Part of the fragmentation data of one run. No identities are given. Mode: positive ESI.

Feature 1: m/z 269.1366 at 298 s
s [25-100%]: 269.137. m [5-25%]: 267.145; 223.169; 249.145; 229.221; 213.117; 97.100; 252.189; 99.077; 267.167; 205.184; 251.209; 249.202; 251.183; 267.090. w [0-5%]: 252.150; 95.089; 233.223.

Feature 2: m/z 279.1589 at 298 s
s [25-100%]: 279.159. m [5-25%]: 261.222; 152.098; 97.068; 218.101; 143.073; 244.206; 161.124; 161.136; 263.242; 277.162. w [0-5%]: 95.094; 228.102; 257.147; 259.113; 277.189; 263.208; 277.223.

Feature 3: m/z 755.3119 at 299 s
s [25-100%]: 755.310. m [5-25%]: 695.282; 515.226; 696.280; 409.259; 635.272; 253.158; 331.185; 635.230; 697.297; 313.171; 575.250; 636.270; 271.169; 209.068; 254.165; 309.157; 181.095.

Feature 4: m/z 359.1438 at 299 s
s [25-100%]: 359.144; 163.077. m [5-25%]: 322.260; 105.030; 341.245; 187.088; 133.106; 293.150; 357.198; 201.150; 231.115; 121.109; 357.237; 157.088; 341.164; 223.155; 182.068; 83.938.

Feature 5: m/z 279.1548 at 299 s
s [25-100%]: 279.154. m [5-25%]: 277.182; 125.093; 91.055; 149.076; 263.208; 95.084; 179.138; 243.160; 235.199; 192.177; 219.034; 233.130; 216.185; 255.060; 123.026; 277.127; 107.076.

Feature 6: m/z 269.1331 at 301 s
s [25-100%]: 269.135. m [5-25%]: 95.084; 267.154; 177.123; 172.939; 127.074; 97.071; 211.082; 251.189; 151.121; 149.078; 198.983; 251.117; 235.172; 252.201; 223.204. w [0-5%]: 165.146.

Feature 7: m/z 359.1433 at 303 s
s [25-100%]: 163.073; 179.068. m [5-25%]: 357.189; 164.081; 171.100; 163.114; 149.057; 179.043; 301.156; 136.078; 224.140; 265.253; 231.107; 196.101; 185.120; 247.092; 314.235; 149.113.

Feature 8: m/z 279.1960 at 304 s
s [25-100%]: 195.119; 261.223; 115.076; 163.051; 182.116; 106.075; 109.100; 163.080; 165.127; 93.066; 101.056; 151.064; 204.100; 251.112; 147.119; 149.006; 234.109; 277.179.

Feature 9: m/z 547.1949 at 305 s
s [25-100%]: 337.105. m [5-25%]: 338.107; 233.077; 335.223; 545.329; 234.081. w [0-5%]: 335.194; 545.368; 211.091; 307.188; 339.104; 199.100; 348.222; 544.306; 375.226; 527.322; 267.047; 341.207.

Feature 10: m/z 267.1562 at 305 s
s [25-100%]: 267.153. m [5-25%]: 149.133; 227.063; 249.139; 99.076; 179.000; 238.200; 167.045; 251.175. w [0-5%]: 249.186; 243.013; 251.210.

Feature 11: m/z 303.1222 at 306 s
s [25-100%]: 303.118. m [5-25%]: 165.122; 283.022; 237.054; 247.099; 269.206; 171.068; 163.080; 275.164; 199.165; 233.059; 251.077; 207.202. w [0-5%]: 283.170; 285.120.

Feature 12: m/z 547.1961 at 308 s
s [25-100%]: 337.103. m [5-25%]: 233.077; 338.113; 545.343; 335.214. w [0-5%]: 545.278; 301.181; 293.065; 367.150; 293.207; 338.050; 261.104; 267.088; 336.976; 529.264; 157.910; 189.135; 201.112.

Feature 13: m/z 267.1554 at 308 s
s [25-100%]: 267.152. m [5-25%]: 249.155; 101.054; 125.090; 245.050; 154.062; 247.247; 105.029; 251.186; 239.192. w [0-5%]: 249.119; 105.072; 171.124; 263.244.

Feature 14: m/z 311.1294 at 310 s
s [25-100%]: 311.130; 295.226; 293.210. m [5-25%]: 121.109; 309.189; 155.107; 277.219; 291.191; 95.065; 125.053; 209.162; 222.156; 197.086; 109.030; 175.147; 163.084; 142.913; 124.910.

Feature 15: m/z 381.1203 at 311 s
s [25-100%]: 379.215; 379.255; 317.186; 149.131; 283.014; 207.137; 167.108; 95.091; 323.176; 192.141; 269.184; 363.219; 307.129; 287.351; 177.001; 193.107; 125.093; 291.211.

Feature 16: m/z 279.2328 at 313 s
s [25-100%]: 97.098; 181.089; 263.237; 277.224; 277.201; 163.136; 137.119; 127.114; 207.116; 179.146; 184.108; 109.088; 136.121; 137.095; 203.068; 167.115; 263.132; 161.138.

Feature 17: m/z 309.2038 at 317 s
s [25-100%]: 309.200; 291.181; 307.181; 193.119; 292.166; 293.219; 162.103. m [5-25%]: 293.180; 95.049; 175.116; 77.030; 241.219; 275.203; 289.220; 180.102; 114.081; 146.943; 223.126.

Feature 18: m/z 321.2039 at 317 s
s [25-100%]: 321.204. m [5-25%]: 319.152; 319.306; 99.005; 303.198; 167.109; 165.134; 281.239; 203.092; 245.044; 305.205; 209.148; 204.052; 259.166; 213.180; 301.238; 264.137; 276.170.

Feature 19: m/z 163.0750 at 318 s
s [25-100%]: 163.072. m [5-25%]: 105.034; 107.070.

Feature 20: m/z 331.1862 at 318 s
s [25-100%]: 331.185; 149.055. m [5-25%]: 294.228; 193.096; 105.033; 251.217; 295.221; 167.101; 311.122; 179.147; 233.076; 279.219; 177.125; 329.161; 174.145; 269.188; 313.263; 293.211.

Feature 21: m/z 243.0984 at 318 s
s [25-100%]: 243.097. m [5-25%]: 207.175; 183.131; 109.106; 119.073; 108.090; 181.118; 198.189.

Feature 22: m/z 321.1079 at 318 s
s [25-100%]: 319.299. m [5-25%]: 145.082; 291.157; 236.043; 273.137; 305.236; 97.082; 163.083; 303.239; 230.993; 293.209; 221.226; 139.097; 279.104; 213.848; 253.251; 99.075; 253.275.

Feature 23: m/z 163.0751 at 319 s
s [25-100%]: 163.075; 105.036.

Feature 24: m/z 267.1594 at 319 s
s [25-100%]: 249.150; 147.114; 247.223; 97.099; 265.120; 209.112; 255.163; 225.095; 265.072; 251.192; 253.012; 139.113; 171.134; 194.093; 141.077. m [5-25%]: 166.211.

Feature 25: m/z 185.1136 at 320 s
s [25-100%]: 185.114. m [5-25%]: 166.096; 175.113; 126.119; 162.005.

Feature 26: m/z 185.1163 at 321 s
s [25-100%]: 185.112. m [5-25%]: 128.081; 138.086. w [0-5%]: 131.836; 130.116.

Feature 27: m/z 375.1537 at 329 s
s [25-100%]: 149.062. m [5-25%]: 163.073; 245.120; 373.212; 373.258; 261.110; 373.168; 215.068; 105.031; 253.082; 315.099; 315.131; 197.144; 297.244. w [0-5%]: 95.028; 233.112; 151.863; 208.174.

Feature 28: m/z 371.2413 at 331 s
s [25-100%]: 371.243. m [5-25%]: 227.124; 189.111; 97.103; 171.102; 229.063. w [0-5%]: 149.066; 151.108; 245.069; 351.231; 107.080; 125.096; 189.072; 369.294; 160.990; 128.080; 175.093; 179.076.

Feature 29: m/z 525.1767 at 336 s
s [25-100%]: 525.172. m [5-25%]: 337.106; 523.311; 149.059; 305.085; 409.109; 95.067; 189.124; 365.127; 333.088; 354.175; 523.353; 321.211; 523.215; 413.204; 253.214; 355.108; 256.056.

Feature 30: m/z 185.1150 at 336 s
s [25-100%]: 185.114. m [5-25%]: 96.090; 167.101; 121.106; 149.082. w [0-5%]: 121.071.

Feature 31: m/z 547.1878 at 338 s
s [25-100%]: 337.104. m [5-25%]: 338.107; 184.074; 545.324; 545.366; 233.078; 544.350; 337.242; 545.187; 545.154. w [0-5%]: 337.197; 333.126; 261.097; 234.087; 531.347; 329.195; 391.106; 527.346.

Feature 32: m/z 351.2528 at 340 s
s [25-100%]: 277.219; 349.185; 149.131; 349.230; 289.258; 81.070; 155.094; 165.126; 161.133; 113.084; 233.090; 243.210; 291.162; 135.114; 133.106; 233.056; 139.117; 278.215.

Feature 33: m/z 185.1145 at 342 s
s [25-100%]: 185.114. m [5-25%]: 166.063; 155.094; 95.084. w [0-5%]: 107.051; 125.080.

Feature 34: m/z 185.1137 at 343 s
s [25-100%]: 185.112. m [5-25%]: 144.142; 167.140. w [0-5%]: 129.089; 97.970; 149.121.

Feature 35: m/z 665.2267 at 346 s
s [25-100%]: 337.104; 351.117. m [5-25%]: 663.433; 338.110; 352.121; 351.058; 353.211; 339.092; 333.208; 335.225. w [0-5%]: 663.270; 365.147; 397.115; 219.048; 254.905; 409.194; 349.233; 302.167.

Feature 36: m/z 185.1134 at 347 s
s [25-100%]: 168.143.

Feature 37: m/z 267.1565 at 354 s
s [25-100%]: 267.159. m [5-25%]: 151.110; 165.129; 133.104; 123.120; 207.082; 249.078; 127.079. w [0-5%]: 243.079; 205.167.

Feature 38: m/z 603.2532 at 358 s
s [25-100%]: 261.108; 365.135; 366.145. m [5-25%]: 262.115; 337.106; 365.077; 367.146. w [0-5%]: 259.076; 263.127; 293.180; 523.278; 321.199; 335.216; 561.373; 583.352; 327.126; 425.355; 296.221.

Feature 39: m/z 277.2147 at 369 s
s [25-100%]: 151.111; 93.067; 179.138; 219.073; 153.092; 83.087; 149.135; 109.105; 165.089; 232.205; 165.126; 171.105; 107.083; 147.121; 231.204; 136.081; 123.090; 163.076.

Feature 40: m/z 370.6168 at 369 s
s [25-100%]: 163.073; 105.034. m [5-25%]: 164.073; 368.144; 353.267; 106.025; 163.037; 109.105; 335.285; 269.212; 351.251; 295.016; 209.160; 195.117; 355.295; 279.236; 99.076; 306.323.

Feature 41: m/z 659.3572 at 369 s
s [25-100%]: 365.134. m [5-25%]: 366.135; 133.085; 291.228. w [0-5%]: 177.109; 127.141; 89.047; 367.121; 191.110; 353.232; 165.095; 365.005; 253.149; 657.409; 366.066; 247.200; 211.134; 131.065.

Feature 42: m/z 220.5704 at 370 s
s [25-100%]: 163.072. m [5-25%]: 105.034; 163.026; 164.073; 162.994; 162.974.

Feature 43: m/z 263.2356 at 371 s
s [25-100%]: 263.233; 245.221. m [5-25%]: 175.147; 109.103; 246.206; 142.089; 105.066; 161.138; 163.148; 175.111; 189.165; 121.099; 153.162; 125.093; 204.091. w [0-5%]: 165.153; 207.188; 93.067.

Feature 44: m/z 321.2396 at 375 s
s [25-100%]: 321.236. m [5-25%]: 85.103; 319.220; 304.196; 281.239. w [0-5%]: 155.094; 263.236; 275.150; 189.160; 318.783; 285.216; 95.087; 303.223; 111.113; 185.090; 319.175; 304.237; 276.175.

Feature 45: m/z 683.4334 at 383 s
s [25-100%]: 683.432. m [5-25%]: 365.137; 366.143; 338.103; 337.102; 367.140; 341.266. w [0-5%]: 389.225; 369.152; 681.384; 341.188; 339.118; 680.404; 347.172; 353.272; 680.464; 285.139; 339.085.

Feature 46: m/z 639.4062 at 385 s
s [25-100%]: 639.406. m [5-25%]: 365.133; 637.402; 337.107. w [0-5%]: 337.081; 341.205; 341.265; 177.110; 345.203; 295.153; 342.188; 341.134; 133.082; 475.393; 431.179; 636.932; 113.127; 297.239.

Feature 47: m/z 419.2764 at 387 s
s [25-100%]: 419.275. m [5-25%]: 163.074. w [0-5%]: 163.041; 177.103; 417.230; 133.089; 104.064; 114.139; 85.089; 213.118; 172.072; 217.115; 386.227; 105.034; 175.096; 106.052; 113.131; 417.290.

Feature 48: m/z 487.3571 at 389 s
s [25-100%]: 487.356. m [5-25%]: 485.341. w [0-5%]: 85.103; 177.110; 467.272; 181.192; 131.069; 188.093; 359.200; 133.085; 277.099; 365.157; 163.072; 384.235; 385.255; 97.099; 191.171; 300.238.

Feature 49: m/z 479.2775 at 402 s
s [25-100%]: 219.005; 479.272. m [5-25%]: 349.146; 405.197; 465.378; 477.317; 193.061; 275.069; 137.001; 423.218; 191.010; 237.018; 249.118; 293.072; 406.214. w [0-5%]: 89.061; 200.987; 190.988.

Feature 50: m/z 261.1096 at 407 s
s [25-100%]: 261.107. m [5-25%]: 245.222; 243.189. w [0-5%]: 109.102; 184.082; 86.026; 133.092; 149.032; 107.076.

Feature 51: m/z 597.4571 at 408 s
s [25-100%]: 597.450; 595.250; 133.085; 177.110; 415.248. m [5-25%]: 89.060; 315.285; 311.254; 312.257; 221.134; 311.229; 271.268; 375.131; 175.096; 283.180; 183.208; 127.142; 195.131.

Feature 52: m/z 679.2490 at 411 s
s [25-100%]: 365.134; 337.103; 677.481. m [5-25%]: 366.135; 338.113; 365.066. w [0-5%]: 355.280; 367.149; 243.100; 677.334; 356.286; 184.071; 325.199; 661.464; 363.352; 439.299; 338.053; 445.242.

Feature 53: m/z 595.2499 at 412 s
s [25-100%]: 595.247. m [5-25%]: 375.139; 376.147; 473.200; 413.360; 111.103; 380.276. w [0-5%]: 474.215; 593.321; 592.382; 315.294; 365.132; 309.175; 261.093; 551.339; 435.335; 473.132; 261.226.

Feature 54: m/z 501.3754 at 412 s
s [25-100%]: 501.377. m [5-25%]: 499.388; 309.159; 499.319. w [0-5%]: 499.175; 249.159; 117.092; 410.189; 159.120; 115.070; 261.110; 235.085; 167.023; 498.281; 485.336; 263.122; 193.126; 483.279.

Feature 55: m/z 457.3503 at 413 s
s [25-100%]: 457.350. m [5-25%]: 455.351; 455.311; 207.172; 247.170; 437.320. w [0-5%]: 229.163; 201.173; 287.228; 95.077; 205.194; 89.054; 373.344; 162.130; 395.327; 455.234; 296.089; 275.100.

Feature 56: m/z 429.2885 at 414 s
s [25-100%]: 281.140; 179.070; 207.065; 225.078; 355.207; 356.218. m [5-25%]: 427.291; 195.063; 300.138; 101.021; 356.182; 232.136; 281.216; 363.325; 297.137; 251.176; 251.103; 229.181.

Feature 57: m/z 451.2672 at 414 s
s [25-100%]: 451.272. m [5-25%]: 435.366; 143.068. w [0-5%]: 435.314; 449.238; 127.144; 151.103; 183.120; 449.301; 433.315; 187.137; 253.106; 449.272; 111.055; 169.050; 243.144; 291.167; 225.163.

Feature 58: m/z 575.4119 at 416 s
s [25-100%]: 575.409. m [5-25%]: 365.130; 397.348; 337.103. w [0-5%]: 398.343; 366.140; 261.108; 573.331; 573.368; 233.077; 262.119; 339.109; 397.296; 416.363; 573.180; 338.119; 263.124; 399.355.

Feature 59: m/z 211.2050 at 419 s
s [25-100%]: 149.063; 95.084; 105.034; 150.064; 85.101; 109.100; 123.122. m [5-25%]: 96.089; 81.069; 97.098; 111.107; 127.076; 150.048; 105.009; 193.152; 148.950. w [0-5%]: 138.135.

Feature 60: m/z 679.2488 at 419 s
s [25-100%]: 365.135; 337.101; 677.482. m [5-25%]: 366.139; 338.108. w [0-5%]: 339.113; 367.135; 184.074; 355.283; 338.044; 337.018; 676.455; 195.100; 366.039; 335.198.

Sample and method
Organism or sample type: Homo sapiens
MS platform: maXis
Preparation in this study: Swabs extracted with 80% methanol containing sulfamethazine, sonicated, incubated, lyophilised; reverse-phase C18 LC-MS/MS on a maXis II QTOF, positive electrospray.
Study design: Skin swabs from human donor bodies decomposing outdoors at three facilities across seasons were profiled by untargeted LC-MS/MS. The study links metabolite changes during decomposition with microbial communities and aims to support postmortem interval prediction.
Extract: 80% methanol
Clinical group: deceased
Treatment: decomposition of donor body outdoors
Material: skin swab
Method: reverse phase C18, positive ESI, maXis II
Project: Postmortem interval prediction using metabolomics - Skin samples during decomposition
